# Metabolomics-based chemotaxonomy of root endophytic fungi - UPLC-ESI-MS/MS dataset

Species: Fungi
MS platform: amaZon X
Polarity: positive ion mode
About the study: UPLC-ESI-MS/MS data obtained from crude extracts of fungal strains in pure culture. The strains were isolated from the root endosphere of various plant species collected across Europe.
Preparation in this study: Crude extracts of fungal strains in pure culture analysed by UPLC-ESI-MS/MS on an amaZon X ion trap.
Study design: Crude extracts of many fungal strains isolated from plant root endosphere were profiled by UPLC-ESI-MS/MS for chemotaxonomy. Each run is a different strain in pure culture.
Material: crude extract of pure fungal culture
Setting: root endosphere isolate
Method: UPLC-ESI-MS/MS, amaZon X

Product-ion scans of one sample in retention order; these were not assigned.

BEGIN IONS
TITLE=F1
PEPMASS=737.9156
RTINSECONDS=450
349.8648 18
393.1307 15
394.1480 19
411.0687 24
412.0385 17
429.0677 100
429.9837 19
542.9952 15
591.1413 71
592.1730 50
608.8033 15
716.9995 16
719.3549 12
720.3726 15
END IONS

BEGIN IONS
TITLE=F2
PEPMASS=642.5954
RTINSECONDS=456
280.9904 51
364.1782 56
418.0245 19
477.0900 87
477.2306 37
482.1154 21
496.0842 39
516.8976 90
540.0115 36
566.2240 21
606.3012 18
623.1464 25
624.1981 100
625.0225 49
END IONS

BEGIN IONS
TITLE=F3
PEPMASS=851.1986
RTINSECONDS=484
270.1467 7
437.0067 100
437.9723 32
549.4069 6
591.4962 5
678.2463 13
713.4285 5
769.1160 5
772.2719 6
792.1793 5
814.3351 4
819.4277 7
831.2882 13
835.1467 5
END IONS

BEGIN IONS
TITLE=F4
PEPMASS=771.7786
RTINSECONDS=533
537.0765 3
565.1335 5
567.1824 9
569.2117 3
597.1856 14
711.3718 20
712.3770 12
713.3479 3
723.3387 5
741.3755 100
742.3528 43
743.3578 11
753.3589 17
754.3560 7
END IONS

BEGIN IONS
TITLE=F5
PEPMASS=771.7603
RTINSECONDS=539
553.1481 4
565.1217 6
567.1500 14
581.0547 4
595.2278 5
597.1722 7
711.4114 20
712.3686 11
723.3112 4
741.3539 100
741.5345 7
742.3583 44
743.2875 11
753.3433 5
END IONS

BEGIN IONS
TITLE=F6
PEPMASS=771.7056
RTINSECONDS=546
472.1159 5
566.0961 4
567.2566 13
568.1221 9
596.1128 6
597.1936 11
598.1890 6
711.3649 21
712.3272 5
741.3871 100
742.3792 47
743.3926 13
753.2893 5
755.3032 4
END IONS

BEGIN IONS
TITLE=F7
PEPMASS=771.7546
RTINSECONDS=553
541.0823 8
566.1820 8
567.1885 12
597.1021 7
647.1780 7
711.3823 21
723.3797 7
724.2326 9
741.3184 100
742.3362 55
743.4626 23
753.3971 16
754.2266 6
754.5143 6
END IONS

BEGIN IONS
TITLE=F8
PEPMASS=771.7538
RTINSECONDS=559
332.7718 6
413.8831 12
525.1158 7
566.0645 7
567.0898 12
568.0688 7
597.2913 7
711.3721 32
723.2334 7
726.0286 8
741.2944 100
742.4014 47
743.2970 26
754.4527 13
END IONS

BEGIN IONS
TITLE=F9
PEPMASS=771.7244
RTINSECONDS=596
258.9905 18
270.8981 18
419.0986 19
420.0554 19
523.0155 19
566.2407 17
645.2663 38
685.3202 100
686.4399 30
711.3717 22
713.2465 18
741.4048 58
742.3248 18
742.4979 20
END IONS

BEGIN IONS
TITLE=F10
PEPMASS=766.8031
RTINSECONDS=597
222.8972 11
290.9942 25
318.1156 9
334.8372 13
378.8971 7
394.9915 10
453.3039 8
661.1949 10
661.3900 11
705.2809 28
706.2946 18
730.1193 10
749.4451 100
750.4782 23
END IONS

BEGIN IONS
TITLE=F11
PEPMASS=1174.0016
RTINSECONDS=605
426.9859 6
607.1118 4
637.1398 17
638.1261 11
752.2497 5
768.3322 4
769.3484 3
770.3051 39
771.2804 17
798.4362 6
799.4375 7
800.3014 100
801.2249 48
801.4871 4
END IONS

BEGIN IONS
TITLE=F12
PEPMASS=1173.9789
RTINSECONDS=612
426.9946 7
607.1517 4
637.1743 15
638.1913 12
768.3375 7
770.3198 40
770.5200 4
771.3358 16
798.4814 16
799.4808 6
800.3234 100
800.7711 7
801.2101 48
801.3849 6
END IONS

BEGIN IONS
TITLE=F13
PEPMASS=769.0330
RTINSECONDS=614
304.2406 9
395.9891 100
396.9696 8
397.9607 11
444.9280 8
547.1277 7
595.2769 9
671.2095 6
685.3173 18
734.4941 6
740.2448 11
741.2854 9
742.3972 9
750.4292 10
END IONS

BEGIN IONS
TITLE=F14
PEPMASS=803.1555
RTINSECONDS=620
399.9366 10
427.9483 11
429.9553 30
430.9565 8
715.2729 8
741.3328 21
742.2800 11
745.2983 5
753.2852 6
771.2987 100
772.2648 40
773.2751 42
774.2889 14
783.2941 7
END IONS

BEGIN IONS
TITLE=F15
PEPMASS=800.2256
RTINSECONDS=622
426.9329 7
427.9445 12
627.1320 5
637.0915 14
638.1696 11
740.2585 7
741.3167 24
742.2203 7
753.3265 8
768.3680 5
769.3662 14
770.2977 100
771.2813 75
772.2709 10
END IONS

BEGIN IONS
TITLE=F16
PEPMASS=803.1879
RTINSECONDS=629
372.9220 18
397.8416 13
425.8906 20
427.9239 23
429.8843 65
637.1149 18
638.1818 38
639.0886 26
741.2869 29
745.2313 15
771.3194 100
772.3115 51
773.2850 81
774.3781 33
END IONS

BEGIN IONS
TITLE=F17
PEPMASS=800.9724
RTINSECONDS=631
427.9260 12
626.1785 12
637.0835 34
638.1375 26
741.3260 31
742.2436 11
752.3309 12
753.2800 9
769.3171 16
770.3038 100
771.2990 88
772.2348 14
781.2669 9
782.2285 13
END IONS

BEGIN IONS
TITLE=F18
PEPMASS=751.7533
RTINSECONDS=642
253.0217 27
259.8968 28
391.1615 41
400.8655 30
437.9908 30
508.1780 25
546.3031 39
552.3628 35
569.1360 100
570.1904 44
572.5217 31
632.3658 33
689.2721 26
733.1788 25
END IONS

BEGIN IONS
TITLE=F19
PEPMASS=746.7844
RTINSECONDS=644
347.0845 15
371.0218 15
416.7724 14
521.1180 37
547.1594 100
605.5544 24
620.4595 14
643.3979 16
663.5559 16
684.3809 23
699.4282 15
711.5844 15
719.2493 16
729.5048 50
END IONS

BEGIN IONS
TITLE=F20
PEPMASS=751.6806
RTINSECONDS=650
280.0100 100
569.2269 32
570.4636 47
665.3037 58
675.3818 49
677.2107 35
709.4288 40
710.4492 34
714.2091 32
722.2503 86
732.2095 59
732.4049 44
733.3893 48
735.1172 27
END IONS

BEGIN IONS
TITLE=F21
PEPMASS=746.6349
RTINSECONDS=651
264.9623 27
335.8655 29
402.9608 21
547.2645 57
631.5845 26
663.4279 22
665.5220 38
681.3035 26
727.3237 24
728.2864 54
729.4501 100
730.2175 35
730.4313 26
731.4626 34
END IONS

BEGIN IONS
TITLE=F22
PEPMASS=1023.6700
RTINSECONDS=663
379.1820 100
379.9128 14
380.2061 11
468.0531 9
511.2099 10
526.8656 9
572.7172 10
873.3693 13
904.3031 11
910.1155 9
931.8662 9
1004.2914 13
1004.7133 13
1005.6378 10
END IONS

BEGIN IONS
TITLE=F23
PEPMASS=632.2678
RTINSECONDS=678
298.9865 27
300.0418 16
303.0331 17
313.9991 26
314.8999 16
328.9641 42
330.9780 100
331.9479 20
358.9616 47
491.1310 28
550.5952 16
573.1965 26
603.3088 16
616.2949 22
END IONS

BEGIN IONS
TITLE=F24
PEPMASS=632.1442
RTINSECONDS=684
269.9906 62
310.8341 29
311.9906 29
316.1122 39
316.9557 43
331.0529 59
331.8032 38
334.0005 26
417.0408 37
437.1058 100
503.2412 32
578.2111 34
590.2717 34
615.3275 50
END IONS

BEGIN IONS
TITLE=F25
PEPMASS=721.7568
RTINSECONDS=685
259.2128 40
312.9788 76
364.9281 77
396.3039 57
466.3967 34
606.0847 35
639.2720 35
672.2834 73
672.6230 38
702.5408 100
703.4721 95
704.2139 71
705.4261 76
713.3345 35
END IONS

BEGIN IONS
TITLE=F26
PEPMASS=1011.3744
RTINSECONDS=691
481.1502 46
482.1280 8
553.0983 100
554.0852 28
END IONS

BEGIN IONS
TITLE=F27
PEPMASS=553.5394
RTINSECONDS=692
284.9390 12
285.8642 3
418.2719 9
418.9833 100
420.1083 23
420.9889 3
429.0536 3
433.0842 8
END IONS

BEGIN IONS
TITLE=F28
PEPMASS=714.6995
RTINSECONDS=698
310.0609 3
623.3902 7
640.3622 48
641.3637 25
695.4005 6
696.3591 100
696.7145 7
697.3593 37
END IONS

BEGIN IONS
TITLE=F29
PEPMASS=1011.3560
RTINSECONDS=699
481.1672 23
553.0734 100
602.3346 23
608.1201 28
637.9719 56
679.3798 38
680.2629 29
681.0804 25
800.2875 57
991.1813 23
991.9265 42
992.5684 26
993.4939 23
994.5298 25
END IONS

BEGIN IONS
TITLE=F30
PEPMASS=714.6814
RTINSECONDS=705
402.0174 4
624.1343 6
640.3594 36
641.4229 26
695.4893 4
695.7596 8
696.3515 100
696.5204 12
697.0306 8
697.2895 25
697.6086 3
698.0420 7
END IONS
